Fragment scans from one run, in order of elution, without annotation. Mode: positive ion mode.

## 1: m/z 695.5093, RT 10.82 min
693.966:39 693.711:61 693.460:93 693.209:100 692.957:49 692.471:51 679.458:48 621.419:40 511.335:53 505.337:41 482.320:44 467.308:44 453.296:59 447.291:43 424.272:49 419.262:47 409.266:45 395.253:39 389.251:54 380.247:44 175.135:39 117.094:41

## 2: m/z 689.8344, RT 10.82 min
569.384:47 540.359:52 511.334:51 482.318:89 477.302:47 467.312:61 453.292:97 447.295:84 438.792:46 438.288:92 431.281:44 424.773:47 424.274:61 419.261:67 409.270:69 395.253:100 389.252:60 380.250:56 366.231:60 361.221:46 351.225:44 117.094:79

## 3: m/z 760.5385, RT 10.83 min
758.765:60 758.515:94 758.268:100 758.008:92 757.762:53 757.516:60 745.835:47 737.503:54 711.817:67 697.143:99 696.808:75 635.417:56 621.416:60 519.336:51 490.311:58 446.291:53 435.258:49 432.275:50 431.278:50 175.137:47 117.095:58 87.049:47

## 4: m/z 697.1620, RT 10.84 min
693.714:80 679.461:80 511.340:100 505.338:80 482.316:83 447.295:95 424.273:95 419.262:86 409.269:79 380.250:82

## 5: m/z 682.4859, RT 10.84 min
680.975:77 680.720:84 680.466:72 679.460:100 679.205:62 678.954:88 665.450:29 662.781:34 621.420:39 563.380:33 505.332:37 467.312:40 460.305:41 447.293:48 438.291:42 433.278:40 431.285:50 402.265:36 389.253:49 380.250:33 175.135:43 117.094:55

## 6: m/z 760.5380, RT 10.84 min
758.763:59 758.018:84 757.518:67 745.843:100 745.504:64 737.507:67 711.488:63 697.144:77 648.117:57 606.396:95 461.293:65 447.290:66 438.288:61 432.273:69 175.136:69 151.089:59

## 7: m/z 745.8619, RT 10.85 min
742.850:31 742.523:46 742.182:54 726.826:41 726.496:94 726.227:35 726.153:51 697.477:69 697.144:100 696.812:88 555.362:34 540.362:30 453.296:34 439.787:32 439.288:35 424.775:40 424.271:38 410.259:35 175.136:40 157.126:32 117.093:31 115.078:43

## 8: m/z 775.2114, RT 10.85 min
760.848:53 760.519:100 760.184:82 746.171:39 745.837:38 737.505:41 697.475:44 697.146:87 696.809:62 682.470:49 682.136:55 599.399:39 541.857:36 505.333:37 496.335:38 454.287:35 438.790:36 409.771:45 380.251:50 273.188:36 186.129:35 133.089:48

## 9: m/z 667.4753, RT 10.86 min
664.448:20 664.136:25 663.792:28 649.112:21 648.779:52 648.447:95 648.110:100 621.422:31 563.380:33 505.335:28 496.339:27 467.308:18 447.295:30 438.290:34 409.267:20 389.253:35 380.246:23 371.240:17 233.178:19 175.136:25 157.124:23 117.096:21

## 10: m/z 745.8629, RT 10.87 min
743.512:43 742.171:43 726.483:72 697.482:86 697.142:100 696.805:96 682.464:57 679.467:43 555.363:49 511.339:39 505.336:52 504.329:47 468.300:52 439.285:67 438.293:54 424.274:49 410.265:56 402.261:41 117.095:71

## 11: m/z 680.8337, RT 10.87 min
679.203:26 678.954:27 678.702:45 678.457:53 678.210:57 677.962:88 677.799:19 677.711:100 677.458:73 665.445:15 621.418:20 607.403:13 563.377:14 467.312:14 447.295:21 438.294:16 433.280:15 431.283:17 402.264:17 389.254:18 375.239:14 117.095:15

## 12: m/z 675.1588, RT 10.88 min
554.373:38 547.364:37 525.356:53 518.348:48 496.334:64 489.325:62 467.314:63 460.303:80 447.295:87 438.793:42 438.290:74 433.277:69 431.283:80 409.270:86 402.259:100 389.254:54 380.248:71 375.239:40 373.241:46 186.127:38 175.136:50 117.094:53

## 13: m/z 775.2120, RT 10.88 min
773.500:26 760.851:45 760.519:100 760.177:43 746.178:26 745.844:83 737.504:30 731.172:33 697.471:40 696.804:38 682.793:27 682.472:34 679.456:33 505.334:27 496.331:40 483.305:33 467.309:27 447.284:30 438.291:48 409.770:26 409.273:27 117.094:30

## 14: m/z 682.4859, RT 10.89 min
680.966:84 680.719:100 680.466:96 679.461:84 505.335:66 489.321:69 460.304:81 447.293:68 438.291:81 433.280:64 431.282:82 409.268:61

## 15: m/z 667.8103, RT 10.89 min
648.779:56 648.444:63 648.109:96 621.420:94 563.377:53 554.375:36 525.350:62 505.333:68 496.832:34 496.337:53 467.810:53 467.311:62 447.297:77 438.290:67 409.774:38 409.270:49 389.252:100 380.249:62 371.243:39 313.200:43 175.135:57 117.094:72

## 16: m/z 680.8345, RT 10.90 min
679.202:12 678.704:27 678.459:34 678.212:40 678.129:11 677.960:74 677.800:16 677.711:100 677.461:54 665.444:14 621.420:11 563.378:11 518.345:11 505.338:14 489.325:14 460.305:13 447.293:19 438.289:13 433.282:14 431.284:12 409.271:12 402.262:11

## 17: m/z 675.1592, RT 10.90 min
671.697:37 547.365:43 525.355:40 518.346:56 505.337:50 496.332:39 489.325:53 467.314:74 460.805:40 460.307:56 447.292:51 438.288:55 433.281:46 431.281:100 409.273:78 402.262:66 389.252:37 380.246:75 375.237:44 373.237:38 186.128:37 117.095:38

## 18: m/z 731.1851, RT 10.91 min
728.830:33 728.497:52 728.158:39 711.819:40 711.485:64 683.142:34 682.804:71 682.468:100 682.136:84 679.466:39 533.354:32 505.338:41 504.329:42 475.316:38 453.291:50 446.292:46 417.263:43 409.266:47 405.250:40 388.250:30 157.125:42 117.094:43

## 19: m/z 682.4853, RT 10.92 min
680.966:68 680.716:65 680.470:100 679.459:87 621.419:62 505.337:69 467.310:62 460.301:79 447.292:92 438.289:81 431.283:68 409.266:70 402.261:74

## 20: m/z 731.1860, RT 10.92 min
728.503:58 714.234:52 711.807:60 711.478:75 683.130:62 682.791:86 682.463:100 682.130:80 679.460:55 563.377:70 475.309:82 447.292:76 446.289:74 438.290:91 417.275:47 409.270:57 402.257:46 389.248:60 359.224:47 117.093:46

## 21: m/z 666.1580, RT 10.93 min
663.449:76 663.119:100 662.954:34 662.785:57 662.702:34 621.420:67 563.376:58 554.370:35 525.351:47 505.332:64 496.835:34 496.331:57 467.309:82 447.294:75 438.791:33 438.287:63 409.269:67 389.253:67 380.248:42 371.240:36 351.227:40 175.136:40

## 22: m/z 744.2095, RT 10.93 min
741.832:19 741.498:38 741.168:64 740.833:100 740.496:97 737.503:22 682.802:18 682.127:28 679.473:18 667.796:22 563.379:24 554.372:20 526.345:20 497.326:26 468.303:26 467.308:18 447.297:21 438.288:19 410.256:27 409.273:19 175.136:20 117.095:21

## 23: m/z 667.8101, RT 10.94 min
621.414:62 563.374:68 505.332:72 496.328:74 467.306:88 447.290:99 438.287:100 409.266:98 389.251:73 380.242:44 175.135:48 117.093:53

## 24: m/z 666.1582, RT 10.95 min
663.787:32 663.453:51 663.117:60 662.950:35 621.413:68 563.374:76 525.351:49 505.334:75 496.830:48 496.325:49 467.810:34 467.306:83 447.292:93 438.787:33 438.288:100 409.768:39 409.266:98 389.250:72 380.246:59 371.241:32 175.134:41 117.095:43

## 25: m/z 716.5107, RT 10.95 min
714.973:47 714.729:46 714.481:86 714.226:100 713.979:61 697.808:15 697.475:37 697.138:22 696.802:56 668.461:23 668.126:32 667.785:37 667.452:32 621.414:14 563.372:15 511.341:14 467.299:15 424.274:18 380.241:13 313.197:13 175.135:15 108.089:14

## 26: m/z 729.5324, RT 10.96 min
727.154:23 726.825:46 726.482:100 726.151:87 725.817:48 682.799:25 682.456:30 682.127:40 679.454:29 667.447:28 621.411:27 563.373:28 533.347:25 505.335:27 504.327:23 475.303:31 447.290:24 446.786:26 446.288:29 417.266:41 380.252:24 175.136:28

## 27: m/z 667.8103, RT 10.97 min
621.415:79 563.377:62 525.346:48 505.332:99 496.327:76 467.307:80 447.293:100 438.289:90 409.264:75 389.251:91 380.247:62 175.135:46 117.094:46

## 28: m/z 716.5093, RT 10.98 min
714.978:46 714.731:41 714.484:59 714.231:100 713.977:55 709.471:14 697.474:18 697.143:24 696.805:18 679.452:20 668.450:19 668.114:26 667.787:43 667.452:26 621.419:19 563.366:15 467.301:17 447.290:14 438.290:15 424.271:14 409.265:16 99.083:14

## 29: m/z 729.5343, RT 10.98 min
726.828:44 726.488:100 726.153:90 725.816:65 714.233:27 682.467:44 682.128:31 679.457:31 667.794:35 667.453:34 621.417:29 563.375:38 533.340:32 505.336:27 504.329:35 475.307:45 467.309:45 463.285:27 447.291:34 446.284:32 438.289:33 389.250:44

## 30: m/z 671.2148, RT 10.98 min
669.125:5 668.792:16 668.457:40 668.123:89 667.789:100 667.454:24

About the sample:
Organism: Mus musculus
Acquired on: impact
Study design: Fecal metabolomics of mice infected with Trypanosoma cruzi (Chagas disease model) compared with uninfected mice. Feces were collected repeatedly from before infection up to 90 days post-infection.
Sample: latitude and longitude as deposited: 32.84 N, 117.26 W; material: feces; time: day 3 post-infection; treatment: uninfected control; extract: 50% methanol; method: LC-MS C18 positive ESI, maXis Impact; health: healthy; infection phase: post
